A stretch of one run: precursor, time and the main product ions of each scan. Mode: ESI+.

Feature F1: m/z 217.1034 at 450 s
mass       Rel. Int.
---------------------
217.1015   100
193.0210   11
201.0542   10
136.9368   8
201.0205   8
183.0134   8
140.0021   7
163.0569   7
203.9969   6
80.9484    6

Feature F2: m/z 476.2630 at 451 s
mass       Rel. Int.
---------------------
119.0848   100
415.2121   49
476.2675   36
135.0790   23
281.1393   20
416.2158   16
147.0627   8
434.1902   7
233.0760   6
136.0799   6

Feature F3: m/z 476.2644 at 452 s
mass       Rel. Int.
---------------------
119.0840   100
415.2109   74
135.0784   42
476.2649   41
416.2130   22
281.1370   14
415.1630   10
295.1187   7
129.0557   7
120.0866   6

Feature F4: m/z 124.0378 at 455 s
mass       Rel. Int.
---------------------
124.0386   100
78.0367    3
122.0223   3
112.0352   2
84.0444    2
113.9647   2

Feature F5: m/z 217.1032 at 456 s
mass       Rel. Int.
---------------------
217.1027   100
98.9759    15
138.9967   14
133.9260   12
192.9762   11
140.9923   11
194.0075   10
189.0208   10
136.9295   9
199.0922   8

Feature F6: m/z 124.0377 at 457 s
mass       Rel. Int.
---------------------
124.0372   100
84.9557    6
113.9607   3
80.0496    3
81.0530    2

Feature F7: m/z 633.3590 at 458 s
mass       Rel. Int.
---------------------
633.3562   100
85.0278    9
562.3397   8
91.0515    7
396.9350   6
400.7495   6
129.1037   6
330.1305   6
588.9477   6
450.9488   6

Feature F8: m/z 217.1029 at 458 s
mass       Rel. Int.
---------------------
217.1037   100
152.9506   9
134.9588   8
95.0472    8
165.9048   8
205.1098   8
117.0638   8
156.8856   8
212.9984   8
139.1109   7

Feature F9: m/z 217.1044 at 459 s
mass       Rel. Int.
---------------------
217.1044   100
179.0070   10
156.8958   9
149.0129   7
176.9554   7
173.9818   7
166.0497   7
100.9794   6
133.9317   5
199.0125   5

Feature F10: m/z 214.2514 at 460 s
mass       Rel. Int.
---------------------
214.2490   100
191.9650   16
153.0450   14
151.9435   12
132.9550   10
178.1055   9
162.0071   9
95.0894    9
127.9620   9
83.0195    8

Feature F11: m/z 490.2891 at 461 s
mass       Rel. Int.
---------------------
490.2923   100
431.2193   73
104.1051   57
86.0965    21
184.0725   19
285.2405   18
432.2221   15
146.9816   14
487.7872   12
487.2819   7

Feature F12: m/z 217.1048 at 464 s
mass       Rel. Int.
---------------------
217.1041   100
101.0778   16
123.1189   13
142.9905   11
192.9967   10
133.9264   9
157.1020   9
135.9274   8
180.1248   8
161.0783   8

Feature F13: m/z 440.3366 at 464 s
mass       Rel. Int.
---------------------
440.3376   100
85.0269    11
145.0495   3
438.3160   2
109.1020   1
378.0549   1
144.1026   1
81.0668    1
237.2177   1
219.2087   1

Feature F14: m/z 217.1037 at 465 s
mass       Rel. Int.
---------------------
217.1041   100
174.9848   18
194.9946   17
204.0512   15
166.9619   14
202.1350   14
157.9768   13
166.0197   13
193.0146   12
174.9644   12

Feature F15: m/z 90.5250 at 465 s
mass       Rel. Int.
---------------------
87.0018    100
77.9976    48
89.0027    14
88.0206    13
89.0222    9

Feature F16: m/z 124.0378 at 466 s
mass       Rel. Int.
---------------------
124.0375   100
110.0389   3
116.9695   2
113.9609   2
115.9575   2

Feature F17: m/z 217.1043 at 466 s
mass       Rel. Int.
---------------------
217.1030   100
135.9243   19
174.9878   19
174.9532   17
152.9729   17
128.9848   15
167.0016   15
183.0540   13
134.9160   13
151.9373   12

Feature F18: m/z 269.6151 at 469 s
mass       Rel. Int.
---------------------
227.0881   100
186.8897   86
214.9597   84
203.0304   81
228.0845   70
102.9101   67
154.9414   63
196.9522   63
187.9831   60
235.1984   60

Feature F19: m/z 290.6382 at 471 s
mass       Rel. Int.
---------------------
184.0703   100
93.0687    63
139.1489   41
289.1152   40
263.1389   38
244.9971   37
105.0633   36
236.9614   36
281.1071   36
162.9392   35

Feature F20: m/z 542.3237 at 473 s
mass       Rel. Int.
---------------------
542.3258   100
184.0715   67
540.3062   32
104.1058   21
481.2265   17
185.0728   7
335.2551   6
498.4873   6
482.2379   5
509.9970   5

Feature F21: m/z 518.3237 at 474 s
mass       Rel. Int.
---------------------
518.3239   100
184.0714   85
516.3095   51
104.1058   46
457.2305   36
146.9821   22
431.2112   13
124.9993   12
458.2391   11
500.3118   7

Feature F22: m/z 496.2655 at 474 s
mass       Rel. Int.
---------------------
494.3231   100
184.0721   81
104.1058   27
311.2578   20
124.9988   10
496.2663   9
185.0757   6
312.2593   6
476.3131   5
391.2227   4

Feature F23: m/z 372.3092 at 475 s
mass       Rel. Int.
---------------------
372.3116   100
85.0270    26
313.2323   20
370.2923   11
184.0731   5
85.1045    5
219.0210   5
144.0978   4
268.2620   4
254.1067   3

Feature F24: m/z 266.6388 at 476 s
mass       Rel. Int.
---------------------
154.9420   100
135.9215   57
184.0712   46
112.0129   39
139.0362   39
136.9323   38
190.0179   38
192.9620   38
220.1632   37
118.9256   36

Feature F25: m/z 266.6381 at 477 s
mass       Rel. Int.
---------------------
184.0718   100
227.0849   71
237.1136   62
81.0691    59
180.9555   51
193.9809   48
118.9190   44
131.0350   43
208.0213   43
211.0171   42

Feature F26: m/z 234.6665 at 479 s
mass       Rel. Int.
---------------------
127.0310   100
186.1069   79
230.0946   42
232.0966   20
233.0752   19
99.1156    19
182.0763   17
152.9356   15
188.9594   15
95.0825    14

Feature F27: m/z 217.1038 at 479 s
mass       Rel. Int.
---------------------
217.1036   100
98.9728    17
183.9603   17
151.9387   14
134.9268   13
177.0096   13
185.0975   13
149.0086   13
153.9311   12
146.9926   11

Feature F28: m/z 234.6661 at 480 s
mass       Rel. Int.
---------------------
230.0952   100
127.0315   94
186.1029   74
109.0997   46
187.0904   46
193.9535   39
88.9886    35
177.0504   35
134.0680   34
177.0125   33

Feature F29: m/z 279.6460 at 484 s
mass       Rel. Int.
---------------------
240.0968   100
184.0712   40
124.9977   23
136.9321   21
104.1049   16
154.9453   16
210.9688   15
112.9883   11
162.9457   10
180.9522   9

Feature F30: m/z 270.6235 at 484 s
mass       Rel. Int.
---------------------
154.9428   100
136.9309   78
192.9546   76
172.9482   65
210.9661   47
175.0434   39
137.0996   33
193.9575   31
119.0172   29
148.0402   28

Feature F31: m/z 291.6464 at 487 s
mass       Rel. Int.
---------------------
240.0973   100
184.0696   55
124.9952   24
118.9187   21
241.1040   21
136.9294   21
166.0598   18
104.1053   18
228.9781   15
154.9404   14

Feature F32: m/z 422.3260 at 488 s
mass       Rel. Int.
---------------------
422.3265   100
85.0273    18
95.0848    3
144.1022   3
121.1008   2
81.0690    2
137.1310   1
93.0689    1
123.1160   1
135.1145   1

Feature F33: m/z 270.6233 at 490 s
mass       Rel. Int.
---------------------
136.9287   100
192.9567   59
118.9220   30
172.9500   21
154.9432   17
210.9680   12
229.9738   10
228.9792   10
175.1759   9
183.0303   9

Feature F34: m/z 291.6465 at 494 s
mass       Rel. Int.
---------------------
184.0730   100
88.0397    75
240.0972   64
181.0251   60
228.9790   48
192.9586   47
139.0323   45
162.9416   43
112.9897   36
81.0667    32

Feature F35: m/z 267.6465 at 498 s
mass       Rel. Int.
---------------------
240.0965   100
184.0734   97
181.0243   35
86.0982    22
185.0802   19
124.9987   18
180.9572   17
158.0378   17
130.0252   14
172.9734   12

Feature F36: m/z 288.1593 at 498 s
mass       Rel. Int.
---------------------
240.0983   100
277.1518   78
268.1468   59
184.0715   51
124.9979   34
112.9901   15
118.9170   13
180.9539   12
167.0388   10
136.9307   9

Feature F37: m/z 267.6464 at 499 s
mass       Rel. Int.
---------------------
240.0977   100
184.0728   63
125.0001   19
167.0493   18
184.8842   15
118.9180   13
162.9434   13
180.9534   12
198.9650   11
241.0965   11

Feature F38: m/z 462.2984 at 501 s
mass       Rel. Int.
---------------------
462.2998   100
290.2820   36
444.2831   14
308.2969   11
155.0094   11
388.2642   9
95.0878    8
85.0279    7
404.2215   7
184.0702   6

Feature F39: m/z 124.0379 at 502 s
mass       Rel. Int.
---------------------
124.0378   100
115.9630   5
84.9554    3
84.9435    2
90.9477    2
106.0166   2
83.0595    2
116.9694   2
80.0486    2
81.0502    2

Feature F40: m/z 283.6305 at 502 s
mass       Rel. Int.
---------------------
118.9184   100
210.9590   93
228.9783   71
154.9377   58
192.9558   57
275.0998   57
154.9518   54
185.1623   54
231.9754   44
125.0925   42

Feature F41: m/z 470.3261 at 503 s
mass       Rel. Int.
---------------------
468.3665   100
470.3273   85
85.0270    28
144.1001   6
109.1001   4
121.0959   3
81.0701    3
83.0865    3
184.0712   3
468.3134   3

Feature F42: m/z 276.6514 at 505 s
mass       Rel. Int.
---------------------
256.0079   100
184.0732   46
275.1321   39
167.0453   38
95.0834    36
240.1021   33
238.9134   25
264.0232   24
139.0266   23
262.0058   23

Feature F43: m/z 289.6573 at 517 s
mass       Rel. Int.
---------------------
240.0973   100
184.0705   83
104.1057   48
254.9556   34
214.9386   34
157.0122   30
196.9300   30
226.9378   30
281.1486   30
251.1131   29

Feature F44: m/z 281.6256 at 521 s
mass       Rel. Int.
---------------------
136.9295   100
184.0711   66
88.0370    50
154.9408   39
112.9885   36
162.9437   32
272.1500   30
228.9703   28
210.9664   25
167.0458   19

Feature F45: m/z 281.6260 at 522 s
mass       Rel. Int.
---------------------
136.9328   100
88.0399    45
106.0497   44
158.0409   39
269.1608   38
112.9918   33
192.9618   29
184.0713   28
118.9154   26
260.1482   25

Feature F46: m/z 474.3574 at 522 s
mass       Rel. Int.
---------------------
474.3590   100
85.0274    11
472.3258   10
121.1014   8
359.2370   7
93.0669    6
263.0141   5
300.1855   5
299.1668   5
340.9133   5

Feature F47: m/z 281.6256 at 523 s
mass       Rel. Int.
---------------------
88.0378    100
184.0732   94
136.9270   86
192.9574   45
172.9518   30
106.0478   29
263.2519   25
198.8939   22
210.9666   22
130.9965   21

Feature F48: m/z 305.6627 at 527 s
mass       Rel. Int.
---------------------
297.1535   100
93.0679    71
184.0714   58
210.9620   54
106.0537   52
198.9695   51
255.9944   51
274.1508   49
112.9889   46
135.9177   46

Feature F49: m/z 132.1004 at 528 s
mass       Rel. Int.
---------------------
132.1007   100
86.0952    75
89.0089    5
90.8998    3
121.9650   2

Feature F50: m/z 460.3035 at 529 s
mass       Rel. Int.
---------------------
399.2514   100
292.2997   50
310.3083   18
299.1604   17
101.0950   11
199.0729   11
400.2597   8
390.2817   7
397.2208   5
445.2640   5

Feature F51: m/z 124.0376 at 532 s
mass       Rel. Int.
---------------------
124.0376   100
116.9691   6
83.0594    4
113.9585   4
78.0335    3
80.0489    2
114.9628   2

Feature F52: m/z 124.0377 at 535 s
mass       Rel. Int.
---------------------
124.0384   100
113.9632   5
80.0487    4
105.0149   4
97.0271    4
98.0212    3

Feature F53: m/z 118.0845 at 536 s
mass       Rel. Int.
---------------------
118.0855   100
108.0105   10
80.0053    9
76.9301    8

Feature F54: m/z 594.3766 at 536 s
mass       Rel. Int.
---------------------
184.0716   100
594.3778   72
185.0759   7
125.0003   6
505.2061   3
411.3135   2
405.1566   2
301.1139   2
574.3335   2
592.4186   2

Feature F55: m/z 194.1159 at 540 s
mass       Rel. Int.
---------------------
194.1179   100
135.0446   43
128.9860   10
153.0190   8
99.9860    7
129.9601   6
140.9635   6
133.9283   5
169.9978   5
123.0876   5

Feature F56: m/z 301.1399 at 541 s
mass       Rel. Int.
---------------------
301.1359   100
136.9315   21
154.9392   11
261.1570   8
228.9859   7
233.8937   6
251.9722   6
174.0874   6
228.0942   5
299.3488   5

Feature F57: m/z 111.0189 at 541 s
mass       Rel. Int.
---------------------
88.0035    100
87.0019    49
97.0094    48
99.0145    26
98.0065    25
106.0151   25
78.9983    24
100.0135   17
107.0080   16
88.9994    14

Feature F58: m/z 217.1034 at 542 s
mass       Rel. Int.
---------------------
217.1047   100
126.9646   15
171.9628   12
176.9621   11
133.9736   11
178.9764   10
98.9697    10
132.1029   9
174.9441   9
165.0048   8

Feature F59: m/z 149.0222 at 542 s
mass       Rel. Int.
---------------------
149.0214   100
130.0844   25
121.0225   17
139.0526   15
114.9832   11
128.9828   10
131.9494   10
140.9499   9

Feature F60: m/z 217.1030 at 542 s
mass       Rel. Int.
---------------------
217.1023   100
174.9490   17
215.1947   9
124.0469   8
176.9812   7
84.9572    6
205.0425   6
139.9971   6
156.8888   6
157.9853   5

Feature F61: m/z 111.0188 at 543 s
mass       Rel. Int.
---------------------
88.0032    100
100.0113   35
97.0092    24
87.0014    18
98.9976    15
99.0107    13
100.0341   11
97.9808    9
98.0029    8
91.0036    8

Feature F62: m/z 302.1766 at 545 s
mass       Rel. Int.
---------------------
291.1691   100
184.0727   50
240.1024   40
282.1665   39
162.9490   20
124.9987   18
86.0948    17
181.0228   14
196.9031   11
242.0949   11

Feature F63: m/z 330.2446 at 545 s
mass       Rel. Int.
---------------------
330.2445   100
240.0982   38
226.2516   33
241.1042   15
184.0720   10
323.2216   8
256.0293   8
310.1555   7
311.6741   7
179.8975   7

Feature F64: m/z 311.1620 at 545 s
mass       Rel. Int.
---------------------
240.0962   100
184.0712   22
181.0251   17
291.1684   15
256.0007   15
187.0359   11
149.0186   10
196.9293   10
189.0059   9
282.1645   9

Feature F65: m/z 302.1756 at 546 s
mass       Rel. Int.
---------------------
240.0993   100
184.0692   43
282.1627   42
113.0594   37
291.1686   34
166.0679   34
299.6763   30
284.8364   23
153.9359   23
183.1043   23

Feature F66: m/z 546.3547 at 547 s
mass       Rel. Int.
---------------------
546.3542   100
146.9815   41
341.3036   40
308.0942   23
207.9937   21
487.2735   17
104.1039   17
166.0621   13
512.5712   12
544.3182   12

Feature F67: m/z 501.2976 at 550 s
mass       Rel. Int.
---------------------
461.2623   100
120.9640   22
443.2507   16
462.2720   11
444.2642   9
194.9981   7
228.9828   7
501.2983   6
442.2701   5
425.2615   5

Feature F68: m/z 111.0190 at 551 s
mass       Rel. Int.
---------------------
87.0027    100
97.0098    94
88.0044    65
109.0166   45
106.0138   34
96.0085    26
78.9974    23
101.0088   21
83.9973    16
89.0019    13

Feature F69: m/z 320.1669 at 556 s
mass       Rel. Int.
---------------------
291.1683   100
184.0731   37
112.9920   22
191.1454   21
139.1067   20
185.0809   19
233.0887   19
121.0191   18
309.1637   18
158.0410   18

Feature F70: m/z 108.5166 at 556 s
mass       Rel. Int.
---------------------
98.0113    100
87.0030    45
104.0362   34

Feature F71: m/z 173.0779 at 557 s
mass       Rel. Int.
---------------------
173.0779   100
98.9734    18
100.9881   18
130.9054   14
133.9254   11
159.9492   11
90.9452    10
116.9276   10
131.9273   10
130.9278   9

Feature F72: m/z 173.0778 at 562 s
mass       Rel. Int.
---------------------
173.0780   100
153.9791   14
154.9685   11
155.9771   10
149.9602   8
133.9298   8
132.9574   8
130.0571   6

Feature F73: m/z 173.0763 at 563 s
mass       Rel. Int.
---------------------
173.0786   100
131.9296   18
143.0930   14
149.9584   13
155.9749   13
116.0658   10
88.0737    9
132.9822   9
103.9568   8
113.9675   8

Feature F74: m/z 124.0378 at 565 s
mass       Rel. Int.
---------------------
124.0383   100
115.9667   4
121.0531   3
109.9412   2
114.9606   2
106.0313   1
115.9473   1
106.0160   1

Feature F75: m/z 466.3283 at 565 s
mass       Rel. Int.
---------------------
466.3297   100
294.3167   50
448.3148   15
312.3175   14
295.3180   14
184.0724   7
392.2983   7
155.0049   5
393.3006   4
463.3019   4

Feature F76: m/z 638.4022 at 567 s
mass       Rel. Int.
---------------------
184.0724   100
638.4010   63
636.4205   18
455.3296   5
124.9970   4
477.2253   4
335.0021   4
490.7576   3
518.2700   3
459.2307   3

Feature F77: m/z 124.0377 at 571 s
mass       Rel. Int.
---------------------
124.0383   100
115.9678   5
76.9719    3
97.0741    3
116.9547   2
82.0272    2
80.0478    2
116.9726   2

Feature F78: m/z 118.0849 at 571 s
mass       Rel. Int.
---------------------
118.0846   100
94.9417    11
94.9609    3

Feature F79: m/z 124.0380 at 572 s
mass       Rel. Int.
---------------------
124.0384   100
113.9578   4
115.9611   4
91.0240    2
99.9433    2
82.0641    2
84.9541    2
106.0275   1
116.9686   1

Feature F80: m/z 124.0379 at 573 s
mass       Rel. Int.
---------------------
124.0376   100
113.9626   8
115.9623   6
107.0573   2
116.9720   1
109.9382   1

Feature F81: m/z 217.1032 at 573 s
mass       Rel. Int.
---------------------
217.1035   100
194.9835   12
133.9282   12
192.9702   9
175.0343   6
157.1000   6
174.9484   6
193.0152   6
151.9396   5
150.9681   5

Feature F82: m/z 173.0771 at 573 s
mass       Rel. Int.
---------------------
173.0782   100
131.9292   17
100.0755   11
87.0431    11
155.9691   11
132.9563   10
125.9607   8
149.9573   7

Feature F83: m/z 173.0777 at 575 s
mass       Rel. Int.
---------------------
173.0749   100
131.9297   10
146.9957   9
117.9593   9
126.0153   8
150.9643   8
128.9778   7
133.9289   6
130.0645   6
128.0265   5

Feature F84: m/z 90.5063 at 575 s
mass       Rel. Int.
---------------------
87.0034    100
77.9968    30
88.0023    26
89.0004    15
88.0220    14
78.9969    12

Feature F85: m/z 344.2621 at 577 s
mass       Rel. Int.
---------------------
344.2610   100
240.2703   12
184.0755   10
125.0032   10
298.2492   8
83.0898    7
284.9442   7
327.2372   7
179.9608   7
324.3322   7

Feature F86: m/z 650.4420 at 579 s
mass       Rel. Int.
---------------------
184.0729   100
650.4416   53
124.9986   11
648.4496   5
385.1771   4
624.7654   4
395.2106   4
454.8198   4
524.3659   4
322.2723   4

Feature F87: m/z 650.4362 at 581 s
mass       Rel. Int.
---------------------
184.0720   100
650.4405   63
185.0757   7
184.0436   6
125.0011   4
166.0631   3
420.2584   2
460.7606   2
609.1781   2
648.2427   2

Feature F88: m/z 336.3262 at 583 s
mass       Rel. Int.
---------------------
336.3283   100
319.3055   42
301.2865   41
140.9842   16
80.9510    15
226.2191   13
290.1414   13
125.0922   12
142.1210   12
191.1856   12

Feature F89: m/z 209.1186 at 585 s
mass       Rel. Int.
---------------------
209.1178   100
130.9984   17
181.1081   15
149.0100   13
125.9845   11
167.0173   9
133.1013   7
120.0917   6
122.1036   6
131.0665   6

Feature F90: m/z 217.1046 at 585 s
mass       Rel. Int.
---------------------
217.1061   100
131.0014   24
149.0121   17
99.0492    10
97.1028    8
154.9621   7
129.0721   7
135.9223   7
88.9327    6
181.0877   6

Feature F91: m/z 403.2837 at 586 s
mass       Rel. Int.
---------------------
401.2676   100
403.2870   78
311.2391   27
401.2279   17
371.2448   16
166.1624   14
117.0271   14
163.1479   13
171.1371   13
199.1424   13

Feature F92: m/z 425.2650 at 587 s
mass       Rel. Int.
---------------------
425.2671   100
85.0269    14
369.3029   12
422.7650   11
216.7825   10
423.2648   10
84.0795    9
307.2628   8
339.1641   8
213.0329   8

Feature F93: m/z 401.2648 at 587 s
mass       Rel. Int.
---------------------
401.2642   100
371.2430   11
398.7616   8
209.1214   7
311.2994   7
399.2643   6
149.0095   6
161.1321   6
200.1158   6
256.0781   6

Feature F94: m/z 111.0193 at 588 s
mass       Rel. Int.
---------------------
88.0033    100
97.9994    47
87.0014    31
100.0119   27
101.0126   22
78.9987    13
111.0209   13
99.0115    12
82.9949    12
88.9977    10

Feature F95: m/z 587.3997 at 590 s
mass       Rel. Int.
---------------------
398.2579   100
398.7587   42
209.1187   25
343.1956   19
399.2618   14
587.3979   5
344.1992   4
131.0007   4
399.7643   3
218.1232   3

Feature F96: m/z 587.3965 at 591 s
mass       Rel. Int.
---------------------
398.2561   100
398.7592   54
209.1179   30
343.1924   29
130.9997   11
361.2042   9
396.2475   6
407.7446   6
399.2634   6
407.2470   5

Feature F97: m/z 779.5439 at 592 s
mass       Rel. Int.
---------------------
401.2654   100
184.0723   55
402.2660   24
385.2696   8
776.5693   7
403.2741   6
777.5613   4
394.2309   4
337.2007   4
398.2598   3

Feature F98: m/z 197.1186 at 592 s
mass       Rel. Int.
---------------------
131.0026   100
197.1195   94
112.9887   51
149.0090   28
157.9727   23
100.9915   20
154.9667   17
93.0674    16
111.0814   14
151.1442   13

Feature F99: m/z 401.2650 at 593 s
mass       Rel. Int.
---------------------
399.3067   100
401.2699   22
399.1988   4
341.1756   4
319.1904   3
380.2561   3
399.1666   3
131.0005   2
140.9911   2
360.2455   2

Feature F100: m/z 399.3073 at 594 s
mass       Rel. Int.
---------------------
399.3062   100
337.2096   5
380.2436   5
341.1729   4
93.0696    3
371.2482   3
389.6509   3
149.0154   3
184.0693   3
397.3090   3

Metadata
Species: Mus musculus
Instrument: maXis
Title: CalTech murine model autism study
Accession: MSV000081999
